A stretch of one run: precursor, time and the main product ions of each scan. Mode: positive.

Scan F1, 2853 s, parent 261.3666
|No.|Product m/z|norm. int.|
|---:|---:|---:|
|1|148.1481|0.31|
|2|176.0233|0.45|
|3|202.0555|0.08|
|4|209.0258|0.80|
|5|215.1740|0.32|
|6|219.9293|0.52|
|7|220.2223|0.13|
|8|243.0638|1.00|
|9|243.3056|0.16|
|10|255.9610|0.19|

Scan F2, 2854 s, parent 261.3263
|No.|Product m/z|norm. int.|
|---:|---:|---:|
|1|167.1164|0.16|
|2|173.1483|0.23|
|3|201.1170|0.15|
|4|215.2378|0.27|
|5|220.0109|0.29|
|6|234.2097|0.06|
|7|243.1761|1.00|
|8|255.9626|0.11|

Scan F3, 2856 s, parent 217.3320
|No.|Product m/z|norm. int.|
|---:|---:|---:|
|1|175.0320|0.37|
|2|176.0647|1.00|
|3|177.0186|0.26|
|4|192.9917|0.22|
|5|193.9294|0.08|
|6|199.0857|0.23|
|7|199.9920|0.15|
|8|207.8978|0.16|

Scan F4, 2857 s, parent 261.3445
|No.|Product m/z|norm. int.|
|---:|---:|---:|
|1|202.1479|0.13|
|2|215.1790|0.68|
|3|219.8928|0.05|
|4|238.0519|0.15|
|5|243.2734|1.00|
|6|247.8356|0.62|

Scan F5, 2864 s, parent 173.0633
|No.|Product m/z|norm. int.|
|---:|---:|---:|
|1|132.0215|1.00|
|2|150.1102|0.84|
|3|155.1043|0.70|
|4|164.9920|0.69|

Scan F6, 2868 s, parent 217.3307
|No.|Product m/z|norm. int.|
|---:|---:|---:|
|1|135.0228|0.07|
|2|175.0230|0.34|
|3|176.0108|1.00|
|4|176.9920|0.10|
|5|202.1477|0.10|

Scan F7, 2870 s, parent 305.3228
|No.|Product m/z|norm. int.|
|---:|---:|---:|
|1|158.9983|0.19|
|2|176.1483|0.08|
|3|237.0169|0.12|
|4|240.9916|0.07|
|5|258.8901|0.06|
|6|261.2740|0.04|
|7|263.9655|0.15|
|8|266.9923|0.08|
|9|276.9592|0.42|
|10|281.9521|1.00|
|11|282.2657|0.04|
|12|282.8049|0.27|
|13|283.0029|0.04|
|14|289.8047|0.08|
|15|299.9914|0.04|
|16|302.7114|0.11|

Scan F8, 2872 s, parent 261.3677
|No.|Product m/z|norm. int.|
|---:|---:|---:|
|1|187.1482|0.36|
|2|193.0542|0.28|
|3|215.1435|1.00|
|4|216.2077|0.13|
|5|220.0231|0.67|
|6|233.2098|0.24|
|7|237.9921|0.76|
|8|242.2419|0.19|
|9|243.1666|0.38|

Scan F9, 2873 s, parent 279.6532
|No.|Product m/z|norm. int.|
|---:|---:|---:|
|1|149.1078|0.29|
|2|201.1069|0.22|
|3|205.1200|0.18|
|4|219.1361|1.00|
|5|233.1790|0.09|
|6|251.1482|0.04|
|7|255.9971|0.04|
|8|276.9919|0.03|

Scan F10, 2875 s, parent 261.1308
|No.|Product m/z|norm. int.|
|---:|---:|---:|
|1|167.0860|0.39|
|2|173.1483|0.05|
|3|183.1169|0.62|
|4|201.1670|0.46|
|5|215.2277|0.66|
|6|217.0841|0.10|
|7|219.2414|0.25|
|8|220.2419|0.37|
|9|224.9595|0.09|
|10|233.0859|0.40|
|11|237.8984|0.24|
|12|243.1565|1.00|

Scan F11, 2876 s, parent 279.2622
|No.|Product m/z|norm. int.|
|---:|---:|---:|
|1|149.1483|0.37|
|2|167.0232|0.07|
|3|201.0473|0.18|
|4|205.1288|0.30|
|5|215.2110|0.10|
|6|219.1145|1.00|
|7|222.2728|0.03|
|8|233.1807|0.16|
|9|251.1484|0.05|
|10|252.2113|0.08|
|11|255.9873|0.14|

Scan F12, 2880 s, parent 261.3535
|No.|Product m/z|norm. int.|
|---:|---:|---:|
|1|141.1170|0.38|
|2|173.1168|0.08|
|3|197.0856|0.26|
|4|199.1168|0.38|
|5|200.2387|0.07|
|6|201.2527|0.27|
|7|215.1470|0.87|
|8|216.1171|0.18|
|9|220.0232|0.40|
|10|225.2733|0.29|
|11|243.1172|1.00|

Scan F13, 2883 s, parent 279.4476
|No.|Product m/z|norm. int.|
|---:|---:|---:|
|1|149.1224|0.33|
|2|187.1796|0.03|
|3|194.1167|0.03|
|4|201.1290|0.24|
|5|202.1478|0.03|
|6|205.0935|0.07|
|7|219.1104|1.00|
|8|233.1002|0.15|
|9|233.2487|0.04|
|10|251.1800|0.03|
|11|255.9189|0.08|
|12|259.0233|0.05|
|13|261.0634|0.03|

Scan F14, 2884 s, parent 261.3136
|No.|Product m/z|norm. int.|
|---:|---:|---:|
|1|126.1174|0.22|
|2|136.1478|0.20|
|3|159.1483|0.33|
|4|173.1791|0.28|
|5|201.2083|0.13|
|6|215.1089|0.93|
|7|238.0516|0.07|
|8|242.2107|0.25|
|9|243.1872|1.00|

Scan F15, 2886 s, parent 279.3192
|No.|Product m/z|norm. int.|
|---:|---:|---:|
|1|201.0779|0.33|
|2|205.2275|0.82|
|3|219.1657|1.00|
|4|220.8047|0.09|
|5|233.0956|0.11|
|6|251.0858|0.15|
|7|255.9579|0.28|
|8|256.9302|0.07|
|9|257.3055|0.08|
|10|261.0621|0.10|
|11|261.2542|0.09|

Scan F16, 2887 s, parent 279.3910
|No.|Product m/z|norm. int.|
|---:|---:|---:|
|1|107.9292|0.06|
|2|149.1278|0.47|
|3|187.2106|0.04|
|4|201.1172|0.14|
|5|204.9674|0.04|
|6|205.1821|0.14|
|7|219.1199|1.00|
|8|220.9605|0.04|
|9|232.8023|0.04|
|10|233.1489|0.16|
|11|250.9994|0.10|
|12|255.9061|0.06|
|13|261.2109|0.03|
|14|273.9298|0.03|

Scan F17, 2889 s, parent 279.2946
|No.|Product m/z|norm. int.|
|---:|---:|---:|
|1|149.1258|0.65|
|2|191.1793|0.04|
|3|194.1482|0.06|
|4|201.1410|0.22|
|5|205.1569|0.27|
|6|219.1329|1.00|
|7|233.0616|0.10|
|8|238.1170|0.04|
|9|251.0879|0.04|
|10|254.9605|0.04|
|11|255.8589|0.07|
|12|261.1935|0.09|
|13|275.1794|0.03|

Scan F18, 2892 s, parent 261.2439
|No.|Product m/z|norm. int.|
|---:|---:|---:|
|1|163.1163|0.10|
|2|165.1483|0.13|
|3|171.1470|0.06|
|4|193.0233|0.07|
|5|197.0234|0.16|
|6|199.2106|0.16|
|7|203.1717|0.19|
|8|207.2409|0.06|
|9|215.1756|1.00|
|10|220.0439|0.23|
|11|225.1478|0.10|
|12|237.8942|0.04|
|13|239.9297|0.22|
|14|242.1042|0.32|
|15|243.1815|0.81|

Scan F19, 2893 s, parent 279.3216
|No.|Product m/z|norm. int.|
|---:|---:|---:|
|1|149.1654|0.38|
|2|183.0857|0.09|
|3|201.0896|0.19|
|4|205.0913|0.10|
|5|219.1346|1.00|
|6|251.2430|0.05|
|7|255.9255|0.07|
|8|260.2107|0.04|
|9|272.3045|0.06|

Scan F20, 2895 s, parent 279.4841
|No.|Product m/z|norm. int.|
|---:|---:|---:|
|1|149.1410|0.48|
|2|201.1206|0.11|
|3|205.1392|0.13|
|4|219.0892|1.00|
|5|220.1011|0.03|
|6|220.9921|0.04|
|7|223.1328|0.03|
|8|233.1792|0.07|
|9|242.1480|0.04|
|10|256.0365|0.05|
|11|273.9294|0.04|

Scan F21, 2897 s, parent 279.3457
|No.|Product m/z|norm. int.|
|---:|---:|---:|
|1|149.1197|0.37|
|2|201.1422|0.30|
|3|205.1452|0.17|
|4|219.1286|1.00|
|5|233.1189|0.05|
|6|250.9691|0.03|
|7|255.9518|0.06|

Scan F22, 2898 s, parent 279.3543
|No.|Product m/z|norm. int.|
|---:|---:|---:|
|1|149.1072|0.48|
|2|201.0999|0.15|
|3|205.0759|0.24|
|4|219.0941|1.00|
|5|237.8819|0.04|
|6|255.9691|0.10|

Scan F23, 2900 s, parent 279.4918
|No.|Product m/z|norm. int.|
|---:|---:|---:|
|1|149.1237|0.38|
|2|191.0858|0.08|
|3|201.1565|0.05|
|4|205.1939|0.16|
|5|219.1136|1.00|
|6|219.2593|0.08|
|7|225.9922|0.04|
|8|233.1476|0.04|
|9|237.8234|0.04|
|10|239.0545|0.05|
|11|255.9754|0.11|

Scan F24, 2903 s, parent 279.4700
|No.|Product m/z|norm. int.|
|---:|---:|---:|
|1|149.1285|0.18|
|2|201.0812|0.14|
|3|205.2301|0.09|
|4|210.8357|0.04|
|5|219.1281|1.00|
|6|238.1470|0.04|
|7|250.9294|0.04|
|8|273.8486|0.04|

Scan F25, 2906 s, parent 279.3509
|No.|Product m/z|norm. int.|
|---:|---:|---:|
|1|149.1459|0.41|
|2|201.1409|0.18|
|3|205.1358|0.19|
|4|219.1659|1.00|
|5|238.0058|0.09|
|6|256.0125|0.05|
|7|270.7744|0.04|

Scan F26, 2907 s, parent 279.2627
|No.|Product m/z|norm. int.|
|---:|---:|---:|
|1|149.1110|0.44|
|2|205.1328|0.26|
|3|219.1488|1.00|
|4|238.0305|0.04|
|5|255.9754|0.04|

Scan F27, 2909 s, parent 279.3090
|No.|Product m/z|norm. int.|
|---:|---:|---:|
|1|149.1403|0.31|
|2|201.0611|0.16|
|3|205.0649|0.12|
|4|219.1140|1.00|
|5|233.1759|0.12|
|6|255.9161|0.06|

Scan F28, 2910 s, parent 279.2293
|No.|Product m/z|norm. int.|
|---:|---:|---:|
|1|149.0780|0.45|
|2|201.0833|0.17|
|3|205.1544|0.11|
|4|219.0919|1.00|
|5|232.2115|0.04|
|6|250.8997|0.05|
|7|260.1169|0.06|
|8|261.2648|0.04|

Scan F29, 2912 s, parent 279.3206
|No.|Product m/z|norm. int.|
|---:|---:|---:|
|1|149.1224|0.34|
|2|205.1677|0.15|
|3|219.1565|1.00|
|4|233.1777|0.07|
|5|273.9610|0.03|

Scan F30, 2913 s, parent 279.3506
|No.|Product m/z|norm. int.|
|---:|---:|---:|
|1|149.1606|0.45|
|2|201.1115|0.15|
|3|205.1651|0.13|
|4|219.0861|1.00|
|5|251.0177|0.11|

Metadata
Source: Chlosyne lacinia
Study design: Plant-insect interaction between Tithonia diversifolia and the butterfly Chlosyne lacinia was profiled by untargeted LC-MS/MS. Extracts of plant leaves and of insect feces, larvae, pupae, butterflies and eggs were compared to follow how plant metabolites are processed.
Extract: methanol:water 7:3
Material: feces
Method: positive mode, ion trap
Project: C.lacinia e T. diversifolia
